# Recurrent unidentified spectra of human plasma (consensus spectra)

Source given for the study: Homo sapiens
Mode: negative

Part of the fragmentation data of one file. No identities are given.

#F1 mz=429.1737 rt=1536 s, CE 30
84.939/7 99.926/60 100.934/100 101.934/8 116.929/31 126.949/6 142.944/4 158.939/4 220.991/5 239.002/5 393.153/4 408.957/3 411.163/4 429.174/8

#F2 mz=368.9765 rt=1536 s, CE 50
68.996/3 78.959/2 96.960/43 98.956/2 118.993/100 149.097/41 150.100/30 168.989/36 205.160/34 206.163/48 207.165/4 218.986/3 307.301/17 351.290/8

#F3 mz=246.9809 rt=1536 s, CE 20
96.960/1 118.992/6 130.992/88 131.995/2 166.095/1 180.989/45 181.992/2 200.119/2 246.981/100

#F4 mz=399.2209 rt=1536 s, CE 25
96.960/1 399.221/100

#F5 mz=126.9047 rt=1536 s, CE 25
126.905/100

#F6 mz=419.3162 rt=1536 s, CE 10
375.327/1 419.316/100

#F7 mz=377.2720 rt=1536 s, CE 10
141.055/1 223.133/2 251.128/1 263.128/2 292.982/7 331.266/1 333.170/1 333.279/1 333.314/1 356.978/3 359.185/1 377.270/100

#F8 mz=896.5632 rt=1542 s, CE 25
68.996/2 89.025/2 112.986/100 255.233/1 279.233/2 303.233/5 304.237/2 305.249/3

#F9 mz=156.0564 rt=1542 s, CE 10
89.024/1 156.056/100

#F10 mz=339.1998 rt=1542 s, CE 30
183.012/1 277.254/1 295.264/2 321.243/1 339.200/100

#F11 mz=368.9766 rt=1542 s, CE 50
83.931/6 84.939/9 85.939/6 96.960/49 99.926/10 100.934/12 101.934/8 116.929/39 117.929/26 118.926/7 118.993/100 168.989/36 218.986/3 307.300/5

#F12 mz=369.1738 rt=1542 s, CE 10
368.977/2 369.173/100 369.300/2

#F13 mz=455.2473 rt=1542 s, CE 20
454.361/2 455.247/100

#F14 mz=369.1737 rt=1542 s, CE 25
96.960/1 168.990/1 369.173/100

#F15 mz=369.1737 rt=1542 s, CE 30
96.960/6 369.173/100

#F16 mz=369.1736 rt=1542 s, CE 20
168.989/1 369.173/100

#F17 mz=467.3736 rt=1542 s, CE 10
466.361/58 467.312/8 467.371/100

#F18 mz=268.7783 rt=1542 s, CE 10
118.992/1 126.904/2 246.980/1 268.778/100

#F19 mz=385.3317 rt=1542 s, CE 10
384.319/3 385.273/2 385.332/100

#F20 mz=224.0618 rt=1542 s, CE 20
96.960/11 156.057/2 224.062/100

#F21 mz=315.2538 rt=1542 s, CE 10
91.022/1 315.254/100

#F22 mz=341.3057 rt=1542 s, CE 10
340.203/1 340.236/1 341.197/1 341.270/2 341.306/100

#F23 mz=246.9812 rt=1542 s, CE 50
68.995/6 79.957/21 80.965/3 95.952/2 96.960/18 118.992/73 126.904/4 130.992/100 131.995/2 165.092/10 166.095/14 180.989/5 184.087/2 230.118/2

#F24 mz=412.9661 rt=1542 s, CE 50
68.996/3 79.957/2 96.960/15 113.097/3 118.993/81 141.128/4 168.989/100 169.159/3 169.992/2 194.082/2 197.154/3 205.159/3 215.165/8 218.986/9

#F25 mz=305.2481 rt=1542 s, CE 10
304.236/1 304.968/1 305.140/1 305.248/100

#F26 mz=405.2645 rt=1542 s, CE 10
405.264/100

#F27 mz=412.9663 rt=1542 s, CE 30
78.959/1 118.993/14 168.989/100 169.992/2 187.134/4 188.137/3 196.984/1 197.155/3 215.165/13 218.986/19 351.327/2 368.976/4 395.316/4

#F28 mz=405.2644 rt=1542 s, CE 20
405.264/100

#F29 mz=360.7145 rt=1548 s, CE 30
126.905/27 317.285/1 343.962/1 360.714/100

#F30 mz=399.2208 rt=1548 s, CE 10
398.208/1 398.233/5 398.328/1 399.185/6 399.220/100 399.325/5 399.361/2

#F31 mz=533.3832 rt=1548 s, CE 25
184.984/1 200.955/7 295.228/1 311.222/1 313.238/1 335.220/1 337.236/1 366.940/2 471.384/2 472.388/1 489.395/3 515.374/3 516.377/1 533.383/100

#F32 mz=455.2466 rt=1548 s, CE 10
454.361/4 455.246/100 455.338/2 455.370/1

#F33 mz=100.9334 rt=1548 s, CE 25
83.931/8 100.933/100

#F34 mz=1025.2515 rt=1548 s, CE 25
74.991/3 91.022/40 93.002/4 149.010/12 165.041/100 166.040/3 223.029/48 224.028/2 238.078/2 239.060/20 297.047/5

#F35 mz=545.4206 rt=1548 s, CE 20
267.196/1 295.227/1 458.239/1 518.290/2 545.420/100

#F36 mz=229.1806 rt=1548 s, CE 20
228.799/1 229.052/1 229.087/1 229.181/100

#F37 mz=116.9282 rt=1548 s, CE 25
71.050/1 73.029/7 74.024/1 99.008/1 99.925/39 116.928/100

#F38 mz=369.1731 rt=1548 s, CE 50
96.960/100 369.173/22

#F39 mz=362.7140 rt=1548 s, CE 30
65.003/1 118.992/1 126.904/28 158.938/1 168.989/1 255.233/3 319.300/1 362.714/100

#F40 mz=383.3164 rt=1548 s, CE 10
382.304/3 382.341/2 383.188/4 383.258/1 383.316/100 383.351/1

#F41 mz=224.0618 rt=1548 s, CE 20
96.960/12 156.057/2 224.062/100

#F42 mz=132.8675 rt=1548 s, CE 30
132.045/1 132.867/100 132.900/1 133.066/2

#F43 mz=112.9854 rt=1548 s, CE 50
68.995/100

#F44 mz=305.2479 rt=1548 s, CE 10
237.113/1 305.248/100

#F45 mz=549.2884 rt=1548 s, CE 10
548.403/4 548.927/1 549.288/100 549.375/1 549.415/3 549.451/13

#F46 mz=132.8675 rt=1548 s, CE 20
132.867/100 132.900/1 133.065/4

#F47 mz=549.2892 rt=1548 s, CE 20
154.974/1 325.311/1 505.299/1 549.289/100

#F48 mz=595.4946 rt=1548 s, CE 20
576.471/1 595.491/100

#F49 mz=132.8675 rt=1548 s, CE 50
97.931/4 99.925/1 117.034/1 132.867/100

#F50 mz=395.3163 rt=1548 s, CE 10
330.979/1 395.316/100

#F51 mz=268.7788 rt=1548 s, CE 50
62.964/1 68.996/1 118.993/2 126.905/100 268.779/13

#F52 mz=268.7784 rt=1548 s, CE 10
118.992/1 126.904/1 246.980/1 268.778/100

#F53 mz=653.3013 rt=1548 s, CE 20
61.988/1 285.126/2 653.301/100

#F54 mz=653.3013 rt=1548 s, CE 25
61.989/1 78.960/5 83.050/1 89.025/1 125.097/1 152.996/1 238.078/1 255.233/1 285.126/14 286.130/1 447.134/3 653.301/100

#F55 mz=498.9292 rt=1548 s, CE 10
498.388/1 498.929/100 499.306/2 499.366/1

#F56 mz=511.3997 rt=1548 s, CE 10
315.254/2 511.399/100

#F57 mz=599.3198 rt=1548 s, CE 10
152.995/1 200.954/1 599.319/100

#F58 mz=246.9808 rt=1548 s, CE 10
130.992/9 180.989/9 200.119/1 246.981/100

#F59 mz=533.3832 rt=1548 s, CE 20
184.984/1 200.955/4 295.228/1 366.940/3 471.384/1 489.394/1 533.383/100

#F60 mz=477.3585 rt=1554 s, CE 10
433.367/1 477.358/100

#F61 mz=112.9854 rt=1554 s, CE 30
68.996/100

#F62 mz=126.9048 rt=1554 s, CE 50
126.905/100

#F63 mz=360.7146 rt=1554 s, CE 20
126.905/3 195.066/3 196.074/7 221.155/3 235.134/5 247.134/5 248.105/3 251.129/10 265.144/54 292.131/6 317.176/5 317.285/4 343.191/14 360.714/100

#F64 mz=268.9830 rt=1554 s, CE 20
118.992/31 126.905/76 268.983/100

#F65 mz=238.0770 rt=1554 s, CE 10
223.028/5 238.077/100

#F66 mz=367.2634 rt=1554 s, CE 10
367.158/5 367.263/100

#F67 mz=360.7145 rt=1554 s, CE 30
79.957/10 126.905/28 195.066/24 196.074/55 221.154/14 223.061/17 235.134/8 247.134/23 248.105/9 251.129/16 265.144/55 292.132/8 343.191/18 360.714/100

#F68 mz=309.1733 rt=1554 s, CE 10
291.196/1 309.173/100

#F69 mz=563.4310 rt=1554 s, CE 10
89.024/1 563.430/100

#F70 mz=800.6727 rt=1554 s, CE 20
78.959/4 122.985/4 168.043/21 279.233/7 283.243/5 283.264/3 284.267/2 307.264/8 308.267/7 309.272/2 327.233/22 328.236/3 490.329/3 800.672/100

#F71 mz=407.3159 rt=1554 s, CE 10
363.326/1 407.316/100

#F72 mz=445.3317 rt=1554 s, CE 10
401.342/1 445.332/100

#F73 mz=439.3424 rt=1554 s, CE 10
438.330/2 438.366/1 439.342/100 439.377/2

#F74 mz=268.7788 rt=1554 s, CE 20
118.993/7 126.905/20 268.779/100

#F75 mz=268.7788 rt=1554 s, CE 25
62.964/1 118.993/10 126.905/48 189.128/1 223.907/1 225.186/1 251.202/1 268.779/100

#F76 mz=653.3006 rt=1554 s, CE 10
653.300/100

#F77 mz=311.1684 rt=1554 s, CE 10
310.246/1 311.168/100 311.202/1 311.222/14 311.257/4 311.294/2

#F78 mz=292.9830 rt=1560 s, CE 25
68.996/1 78.959/4 92.996/7 96.960/2 130.992/4 142.992/9 197.082/1 242.986/11 292.983/100

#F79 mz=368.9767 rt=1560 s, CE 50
68.996/4 78.959/1 96.960/63 118.993/100 119.996/2 126.905/1 130.087/3 168.989/37 218.986/3 307.301/2

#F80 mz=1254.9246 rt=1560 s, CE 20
303.232/2 445.332/100 446.335/16

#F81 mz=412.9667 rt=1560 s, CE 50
78.959/7 96.960/6 118.993/20 125.097/5 168.990/25 169.160/68 194.082/4 197.155/16 205.160/6 215.165/100 310.145/2 326.140/3 351.327/4 395.317/6

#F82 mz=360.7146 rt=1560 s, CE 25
126.905/10 195.066/11 196.074/29 221.155/9 223.061/8 235.134/9 247.134/14 248.105/5 251.129/13 265.144/74 292.132/10 317.285/6 343.191/21 360.714/100

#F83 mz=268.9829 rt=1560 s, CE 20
118.993/38 126.905/10 133.077/1 161.108/2 268.983/100

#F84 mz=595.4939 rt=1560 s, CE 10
594.481/5 595.493/100

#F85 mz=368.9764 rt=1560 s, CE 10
168.989/9 218.986/4 368.977/100

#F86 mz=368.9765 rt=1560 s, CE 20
118.992/6 168.989/100 169.992/2 196.984/2 218.986/27 307.301/4 351.290/7 368.977/79

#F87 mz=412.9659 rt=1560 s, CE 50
96.960/3 113.097/3 118.993/81 168.990/90 194.082/100 195.086/11 205.160/97 206.163/13 215.165/3 218.986/7 247.133/4 350.350/8 355.118/24 394.340/17

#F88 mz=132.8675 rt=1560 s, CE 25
93.034/2 117.034/1 118.042/1 132.867/100

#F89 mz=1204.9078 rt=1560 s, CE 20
281.248/1 369.174/2 445.332/100 446.336/18

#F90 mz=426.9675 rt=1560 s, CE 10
426.330/1 426.366/1 426.967/100 427.215/3 427.344/1

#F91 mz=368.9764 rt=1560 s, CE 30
96.960/3 118.992/21 168.989/100 169.992/3 218.986/12 307.300/75 325.311/3 351.290/56 368.977/20
